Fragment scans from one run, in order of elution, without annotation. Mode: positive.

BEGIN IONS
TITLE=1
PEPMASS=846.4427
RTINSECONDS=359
432.2365 26
416.2138 7
415.2092 100
397.2009 4
295.1174 4
281.1386 16
147.0649 2
135.0808 10
119.0855 26
END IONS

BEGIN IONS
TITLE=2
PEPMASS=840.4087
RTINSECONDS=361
735.3242 52
633.3221 12
633.3031 51
426.6959 10
426.1958 89
415.2277 34
415.2059 10
359.1559 50
323.1445 9
303.1354 4
292.1220 100
225.0878 23
158.0490 12
135.0779 3
119.0844 20
END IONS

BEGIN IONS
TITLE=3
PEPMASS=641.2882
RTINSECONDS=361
525.1888 16
454.1590 8
453.1548 29
434.6838 24
434.1806 100
391.1130 6
379.1139 4
367.1458 73
319.0815 8
300.1087 77
257.0290 8
233.0730 45
233.0439 3
227.0839 8
227.0715 10
185.0098 7
166.0376 24
160.0464 4
144.0228 4
135.0824 6
120.0887 4
119.0841 36
END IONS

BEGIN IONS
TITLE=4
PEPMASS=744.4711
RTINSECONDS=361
432.2350 24
416.2209 3
416.2064 5
415.2101 100
330.2481 3
312.2634 4
295.1173 3
281.1383 8
135.0789 7
119.0842 29
END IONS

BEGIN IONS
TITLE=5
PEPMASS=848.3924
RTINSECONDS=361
641.2907 3
434.6836 3
434.2418 17
434.1838 11
433.2390 26
432.2357 10
417.2173 67
416.2152 100
415.2116 38
367.1494 4
300.1091 3
282.1422 5
281.1385 7
136.0836 4
135.0800 9
120.0891 15
119.0858 37
END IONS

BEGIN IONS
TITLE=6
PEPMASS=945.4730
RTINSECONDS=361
531.2706 100
531.2430 4
453.1559 7
415.2520 5
415.2261 2
415.2037 3
411.1978 4
411.1664 2
397.1982 11
307.1274 6
263.1315 8
133.0623 11
119.0852 23
END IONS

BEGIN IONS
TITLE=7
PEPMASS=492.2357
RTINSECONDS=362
492.2312 100
325.1355 24
251.1045 10
189.0940 2
163.0715 36
159.0801 4
145.0616 55
133.0624 13
124.9885 4
121.0642 3
119.0499 10
117.0671 2
115.0570 5
107.0517 21
98.9746 6
END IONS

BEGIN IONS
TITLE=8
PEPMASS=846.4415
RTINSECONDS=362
432.2375 24
415.2107 100
397.1999 3
295.1186 3
281.1389 12
135.0804 10
119.0853 27
END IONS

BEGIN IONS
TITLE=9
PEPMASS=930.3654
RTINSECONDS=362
930.3790 7
884.3330 4
516.3140 3
516.1544 100
515.1855 3
437.1969 6
415.2152 37
397.1968 5
281.1502 3
281.1361 7
135.0809 9
119.0868 21
END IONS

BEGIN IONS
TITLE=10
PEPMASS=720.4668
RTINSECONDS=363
438.1882 4
437.1987 8
432.2377 22
415.2083 100
336.2574 4
306.1928 3
281.1376 9
151.0842 2
135.0772 13
129.0540 4
120.0901 2
119.0850 36
END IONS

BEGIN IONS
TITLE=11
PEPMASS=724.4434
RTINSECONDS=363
438.2008 24
437.1989 43
417.2148 7
415.2134 43
310.2415 33
310.2230 11
309.1770 2
293.2079 41
292.2273 100
281.1371 3
275.2014 11
257.1903 2
210.1535 4
177.1270 3
170.1157 4
135.0825 8
119.0853 33
END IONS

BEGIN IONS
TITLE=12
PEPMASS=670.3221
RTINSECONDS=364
499.1601 100
453.1552 50
415.2120 44
281.1277 9
256.2581 11
256.2236 22
256.1620 3
238.2065 3
185.0114 5
135.0790 16
119.0867 64
107.0837 5
END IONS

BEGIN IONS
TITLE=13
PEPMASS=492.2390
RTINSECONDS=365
492.2435 100
429.1776 5
325.1422 31
307.1356 3
295.1370 4
277.1183 7
269.1136 7
265.1235 8
251.1084 5
239.1005 3
237.1059 8
207.0992 11
189.0927 10
163.0757 46
159.0805 4
147.0832 5
145.0639 31
133.0631 8
121.0634 3
119.0502 3
107.0485 17
105.0749 3
END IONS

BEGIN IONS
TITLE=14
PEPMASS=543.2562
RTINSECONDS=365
526.4236 9
441.2226 8
441.1987 50
437.1920 59
425.2321 8
357.1301 41
339.1179 100
327.1158 5
325.1797 5
321.1211 14
311.1280 20
308.0959 10
307.0949 53
279.0995 29
261.0935 6
247.0760 16
216.0766 6
215.0706 46
215.0490 7
203.0703 16
165.0575 11
137.0586 19
END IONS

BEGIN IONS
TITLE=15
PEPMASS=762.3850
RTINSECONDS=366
762.3871 48
745.3756 43
745.3480 21
453.1566 11
432.2232 7
415.2342 11
415.2133 32
415.1853 11
390.2274 100
373.2046 13
373.1868 29
331.1549 16
277.1258 9
237.1092 8
223.1354 10
191.0660 10
189.0904 14
173.0893 11
163.0774 11
147.0789 19
133.0658 10
119.0877 13
END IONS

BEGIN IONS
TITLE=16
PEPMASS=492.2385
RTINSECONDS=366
492.2336 100
325.1414 14
307.1350 5
295.1391 6
295.1267 6
279.0985 6
277.1223 14
265.1223 7
249.0909 7
207.0970 8
195.0854 4
189.0893 15
177.0869 8
163.0746 33
159.0802 8
147.0795 8
145.0632 28
133.0648 14
121.0620 4
119.0472 7
107.0495 20
91.0520 4
END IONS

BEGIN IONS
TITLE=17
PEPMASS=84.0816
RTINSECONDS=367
68.0496 5
57.9373 6
43.0588 12
42.0375 100
41.0422 10
END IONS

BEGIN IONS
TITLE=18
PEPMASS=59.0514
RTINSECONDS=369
59.0517 12
54.0128 3
53.0037 2
44.0311 4
43.0209 100
42.0178 3
42.0116 5
41.0409 3
END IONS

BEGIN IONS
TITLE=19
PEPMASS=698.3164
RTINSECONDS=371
223.1008 100
207.0659 8
133.0617 6
END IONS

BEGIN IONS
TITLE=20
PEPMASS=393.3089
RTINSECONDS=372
376.2630 67
376.2364 33
375.2508 33
169.0991 7
164.0759 15
131.0543 13
121.0639 13
105.0778 18
95.0859 22
84.0632 5
80.0508 100
END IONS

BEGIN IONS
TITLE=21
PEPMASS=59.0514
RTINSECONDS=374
59.0494 3
54.0110 6
44.0275 7
43.0202 100
42.0169 3
42.0120 10
41.0424 5
END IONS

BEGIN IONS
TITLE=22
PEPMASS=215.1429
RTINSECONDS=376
215.1410 100
200.1062 5
199.1105 9
172.1255 23
171.0817 14
167.0833 7
165.0714 7
159.0784 12
158.0703 6
157.1007 44
152.0604 11
145.0987 9
143.0858 47
142.0774 21
141.0703 16
131.0844 6
129.0708 22
128.0615 37
127.0505 9
115.0538 15
105.0713 6
83.0467 5
END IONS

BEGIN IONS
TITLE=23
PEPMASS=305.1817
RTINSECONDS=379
257.2604 4
215.1488 2
213.2392 60
212.2369 30
201.1645 2
135.1174 3
92.0574 52
91.0550 100
65.0424 4
59.0699 3
58.0671 11
END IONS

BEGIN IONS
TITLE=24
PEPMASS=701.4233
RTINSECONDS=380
701.4235 100
683.4180 10
673.4198 20
665.6054 35
665.5759 10
570.3264 9
536.3265 5
392.2597 15
376.1860 15
181.0852 3
133.0689 9
123.0789 9
END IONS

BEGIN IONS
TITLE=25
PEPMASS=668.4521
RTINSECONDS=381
521.3559 15
517.1910 18
425.1913 32
393.1742 100
353.2109 12
296.2688 11
295.1563 11
291.0970 32
278.2469 84
261.2247 59
243.2063 36
199.0758 11
193.0838 85
187.1454 16
179.0701 30
177.0555 22
163.1452 12
163.0788 25
161.0599 19
114.0851 14
109.1026 12
103.0547 12
END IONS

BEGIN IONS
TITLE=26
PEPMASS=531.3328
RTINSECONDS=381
531.3331 22
485.3036 7
421.2741 26
301.2099 11
213.1116 100
185.1182 6
120.0795 9
77.0378 3
END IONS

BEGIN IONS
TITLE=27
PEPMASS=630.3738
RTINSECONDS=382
589.2732 27
577.3865 53
337.2507 23
335.2403 35
335.2147 15
335.1288 30
335.1159 10
334.2373 20
334.2206 15
318.2370 100
316.2317 78
298.2682 12
296.2743 14
294.2308 5
133.0688 16
END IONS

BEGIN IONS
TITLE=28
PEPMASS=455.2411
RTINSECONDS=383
455.2361 100
399.1400 17
379.1671 9
353.1425 6
316.1849 8
223.1022 10
205.1213 5
205.0858 8
177.0837 4
151.0771 3
151.0371 12
137.0625 5
END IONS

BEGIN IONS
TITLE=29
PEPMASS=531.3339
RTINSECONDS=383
531.3300 70
513.3138 10
301.2081 4
273.2216 10
213.1141 100
203.1844 24
173.1298 11
149.1304 10
105.0460 2
93.0714 6
END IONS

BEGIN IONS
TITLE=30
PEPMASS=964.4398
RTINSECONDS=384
964.4425 100
947.4249 10
843.3690 1
757.3359 3
689.3184 4
671.2910 2
671.2618 1
603.2595 2
585.2887 1
585.2488 6
517.2291 7
499.2155 8
431.1964 7
431.1714 2
413.1866 6
345.1654 2
345.1475 3
327.1440 12
241.1063 13
173.0799 2
155.0687 23
69.0350 3
END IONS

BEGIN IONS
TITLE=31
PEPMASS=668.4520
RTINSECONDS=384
668.4453 8
338.2738 6
338.2428 6
323.1218 19
291.1058 5
278.2478 100
261.2258 32
243.2245 5
243.2107 17
242.2540 5
201.1615 4
201.0834 4
193.0867 32
177.1637 7
163.0799 15
161.0599 8
159.1153 10
156.1362 8
149.1305 5
133.0629 10
121.1043 10
107.0854 7
END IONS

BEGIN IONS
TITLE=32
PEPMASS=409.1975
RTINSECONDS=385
362.2920 92
181.0852 65
157.1111 20
119.0885 18
113.0847 69
108.0560 34
107.0491 100
105.0678 17
81.0515 15
END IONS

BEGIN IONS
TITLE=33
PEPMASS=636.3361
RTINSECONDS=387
636.3384 13
485.2311 25
485.2017 13
485.1917 22
383.1752 11
383.1487 100
351.1245 10
337.1101 5
333.1037 7
318.2468 2
291.0998 15
263.1395 25
227.1758 6
199.1853 5
109.1011 3
86.1037 4
END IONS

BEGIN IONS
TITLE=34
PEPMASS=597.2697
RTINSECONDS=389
597.2775 6
571.2420 6
507.2048 7
490.1994 6
489.1943 34
471.1779 12
453.1721 9
409.1785 4
353.1252 5
328.1481 8
327.1430 76
309.1333 14
246.1035 6
245.1018 52
228.0978 4
227.0903 83
209.0804 22
127.0375 9
101.0593 18
97.0288 8
83.0496 100
55.0559 8
END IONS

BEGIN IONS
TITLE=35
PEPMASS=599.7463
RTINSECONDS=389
557.1885 15
529.2026 12
511.1785 19
499.6659 29
457.1468 17
436.6645 9
425.1074 32
411.1313 21
399.1108 18
365.0901 11
349.1209 11
327.1443 44
281.0649 13
253.0750 11
235.0255 14
227.0927 63
225.0439 12
127.0373 10
101.0594 10
97.0282 16
83.0502 100
55.0560 12
END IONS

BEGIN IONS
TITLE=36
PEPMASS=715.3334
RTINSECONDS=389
600.2135 27
599.7133 82
517.2399 76
411.1280 11
294.2395 19
241.1211 9
241.0958 35
173.0816 59
155.0678 100
101.0559 6
83.0505 20
69.0349 60
END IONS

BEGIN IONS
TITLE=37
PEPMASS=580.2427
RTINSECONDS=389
489.1836 44
471.1800 35
353.1243 9
327.1600 8
327.1389 57
309.1210 36
285.1561 8
246.1018 7
245.1125 12
245.0979 75
227.0878 100
209.0795 23
145.0485 4
127.0369 20
109.0243 5
102.0595 5
101.0568 19
97.0245 6
83.0490 97
69.0334 6
55.0535 21
END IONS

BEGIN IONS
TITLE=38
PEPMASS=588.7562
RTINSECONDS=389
571.2283 5
490.1928 7
489.2129 12
489.1864 7
489.1661 5
453.1764 12
327.1458 52
309.1367 11
294.2328 6
245.1030 45
228.0900 5
227.1115 7
227.0899 73
209.0786 16
127.0370 5
109.0252 5
101.0596 24
97.0286 8
84.0498 4
83.0497 100
73.0630 7
55.0562 12
END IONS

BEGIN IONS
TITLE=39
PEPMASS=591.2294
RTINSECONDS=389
591.2320 17
453.1621 10
428.6606 10
428.1577 19
410.1292 9
409.1376 100
367.1173 27
349.1108 32
327.1371 20
313.0735 11
278.2456 16
265.0968 15
245.0982 17
237.1057 10
227.0968 37
209.0942 9
209.0636 17
195.0634 9
173.0804 9
101.0602 9
97.0295 14
83.0505 59
END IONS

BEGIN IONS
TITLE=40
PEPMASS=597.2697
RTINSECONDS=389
507.2057 10
489.1932 29
472.1769 4
471.1815 9
453.1725 9
435.1654 5
409.1931 4
353.1181 6
328.1457 7
327.1446 77
309.1342 15
246.1034 6
245.1020 58
228.0963 7
227.0916 75
209.0805 17
127.0375 9
109.0301 5
101.0593 15
97.0287 7
83.0499 100
55.0561 11
END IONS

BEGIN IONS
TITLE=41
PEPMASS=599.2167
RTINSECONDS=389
599.2166 100
499.6631 11
499.1646 39
457.1382 7
436.1457 11
425.1110 35
399.1132 33
365.0905 10
336.0959 17
327.1434 14
309.1376 11
309.0650 7
287.1151 8
281.0692 13
235.0273 13
227.0895 25
209.0804 6
194.9990 7
139.0040 9
101.0594 11
97.0283 13
83.0496 54
END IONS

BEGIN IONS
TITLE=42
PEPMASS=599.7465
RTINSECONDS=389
500.1589 11
499.6663 39
499.1681 15
425.1067 18
411.1250 11
399.1064 22
349.1355 11
327.1431 48
309.1344 10
309.0664 11
283.0499 12
281.0678 11
253.0691 10
235.0258 15
227.0909 63
209.0780 9
194.9939 12
139.0045 12
101.0585 11
97.0278 14
83.0490 100
55.0551 13
END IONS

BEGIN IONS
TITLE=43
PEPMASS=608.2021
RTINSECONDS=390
608.1967 82
543.1392 49
443.0891 22
443.0784 41
343.0318 6
330.1535 19
328.1406 13
327.1579 25
327.1430 13
327.1295 19
309.1336 6
283.0130 82
278.2541 23
278.2432 12
261.2255 25
228.0900 16
227.0939 53
209.0779 20
147.1158 8
101.0628 32
97.0283 7
83.0496 100
END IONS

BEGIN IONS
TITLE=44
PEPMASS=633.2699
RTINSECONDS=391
616.3397 9
615.4879 19
610.1975 16
593.2140 11
451.3127 11
425.1200 4
405.3170 12
384.2345 3
353.1288 3
349.1242 14
339.1200 7
338.2675 100
321.2439 6
319.2362 2
318.2344 6
307.0957 12
294.2485 4
189.1730 11
177.0490 24
159.1210 2
145.0276 4
86.0966 3
END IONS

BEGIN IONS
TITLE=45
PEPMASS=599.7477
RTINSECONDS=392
597.8447 10
529.1999 28
499.6716 25
425.1191 13
399.1057 10
349.1217 18
343.0710 9
327.1476 71
309.1394 14
309.0729 13
308.0836 11
281.0720 16
277.0375 11
235.0199 11
227.0910 71
139.0032 12
127.0400 8
109.0346 8
101.0593 22
97.0289 16
83.0500 100
55.0570 13
END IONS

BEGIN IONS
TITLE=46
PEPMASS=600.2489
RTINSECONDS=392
594.2137 15
529.1950 15
511.1781 29
500.1664 85
411.1150 29
366.1059 18
365.0945 24
349.1326 6
337.1019 52
328.1159 17
327.1472 79
316.2219 17
227.0903 47
209.0797 18
183.0262 17
180.9721 8
127.0433 7
101.0575 13
97.0314 25
84.0511 6
83.0493 100
55.0558 19
END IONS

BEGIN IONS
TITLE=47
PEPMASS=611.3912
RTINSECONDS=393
578.1466 9
540.3163 11
498.3130 15
399.2483 40
355.0626 22
318.2185 2
317.2228 11
316.2224 100
286.1440 2
281.0502 4
272.1750 26
266.9947 4
258.1559 15
222.0895 4
221.0803 7
187.0831 5
185.1706 3
163.0734 6
159.0911 5
END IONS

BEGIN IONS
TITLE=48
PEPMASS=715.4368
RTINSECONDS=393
715.4403 100
697.4207 37
687.4265 7
588.3903 3
584.3527 13
489.2668 3
458.2646 15
444.2471 12
437.2623 9
390.2146 8
294.2336 10
227.1775 6
191.0713 8
177.0611 2
163.0725 2
125.0973 3
105.0677 1
END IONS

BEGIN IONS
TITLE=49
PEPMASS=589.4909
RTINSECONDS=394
301.1615 16
296.2583 11
295.2539 42
294.2605 26
294.2418 100
279.1534 46
277.2235 62
185.1350 4
173.0870 16
149.1294 4
95.0845 6
83.0877 6
END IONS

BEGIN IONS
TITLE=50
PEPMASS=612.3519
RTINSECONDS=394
357.0562 61
356.0659 55
336.2491 12
334.2335 24
319.2417 63
317.2261 100
316.2240 46
302.3047 6
287.1711 11
223.1285 58
213.1595 23
193.0886 4
181.0854 6
163.0763 57
159.0902 8
147.0719 12
145.0661 4
END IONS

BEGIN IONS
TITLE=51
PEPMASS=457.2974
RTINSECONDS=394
457.2914 17
439.3152 24
411.1525 16
411.1324 39
351.1643 65
325.1972 28
295.0615 100
239.0356 36
197.0471 22
159.0824 5
145.0961 19
145.0731 28
131.0821 18
107.0929 12
107.0812 4
91.0557 28
69.0744 5
END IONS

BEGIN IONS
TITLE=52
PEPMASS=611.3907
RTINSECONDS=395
567.4048 3
566.3960 8
512.3388 13
512.3196 8
498.3068 21
425.3146 10
399.2469 2
357.0747 9
356.0713 13
326.2449 8
318.2332 23
316.2310 100
316.2034 6
286.1671 4
286.1456 4
267.2191 8
227.1758 5
222.0846 5
213.1609 17
185.1724 13
147.0662 6
86.0994 4
END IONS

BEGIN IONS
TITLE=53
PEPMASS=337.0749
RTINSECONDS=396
337.0720 58
319.2301 100
221.1163 21
77.0390 12
67.0587 6
55.0606 5
END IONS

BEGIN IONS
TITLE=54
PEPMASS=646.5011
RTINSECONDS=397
646.4956 3
351.2592 3
349.2416 16
336.2390 3
336.2157 3
334.2296 12
334.2064 9
325.1536 3
320.2654 4
318.2428 12
316.2241 12
290.2687 100
209.1145 5
END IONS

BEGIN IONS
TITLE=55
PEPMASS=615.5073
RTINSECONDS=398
597.5031 4
555.3339 9
555.3110 6
320.2598 48
319.2438 6
318.2411 100
318.2185 3
290.2667 4
101.0602 3
END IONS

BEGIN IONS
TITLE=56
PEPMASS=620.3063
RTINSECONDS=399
320.2463 14
318.2325 34
293.1438 7
209.0798 100
177.0574 5
123.0819 17
85.0642 7
END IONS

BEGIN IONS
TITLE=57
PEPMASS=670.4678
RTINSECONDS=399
670.4585 7
298.2789 10
297.2633 3
280.2637 100
263.2401 22
263.2229 8
245.2222 16
179.1771 9
179.1403 4
165.1616 2
163.0726 3
121.1009 4
109.1024 4
107.0858 4
95.0826 3
END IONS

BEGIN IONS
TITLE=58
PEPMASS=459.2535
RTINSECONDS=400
459.2540 100
441.2350 3
335.1881 12
291.1341 9
231.1374 2
217.1207 8
215.1363 25
213.1263 12
199.1063 4
171.1155 3
157.1004 5
133.1022 5
END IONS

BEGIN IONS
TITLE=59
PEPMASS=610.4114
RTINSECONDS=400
455.3334 5
400.9739 19
355.0792 27
316.2199 5
315.1947 7
298.2772 34
281.2694 2
281.0557 9
280.2834 5
280.2610 100
266.9973 25
263.2368 35
221.0930 8
147.1174 3
147.0643 8
95.0902 5
END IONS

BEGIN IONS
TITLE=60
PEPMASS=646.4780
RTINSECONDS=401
646.4814 69
629.4655 59
628.4032 25
334.2360 38
290.2701 100
215.2094 11
161.1172 6
155.1056 6
133.0886 6
119.0825 8
89.0625 19
END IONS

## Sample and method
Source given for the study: unidentified soil organisms
MS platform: TripleTOF 5600
Method: positive mode, TripleTOF 5600
Material: soil
Title: Nitrogen deposition soil samples
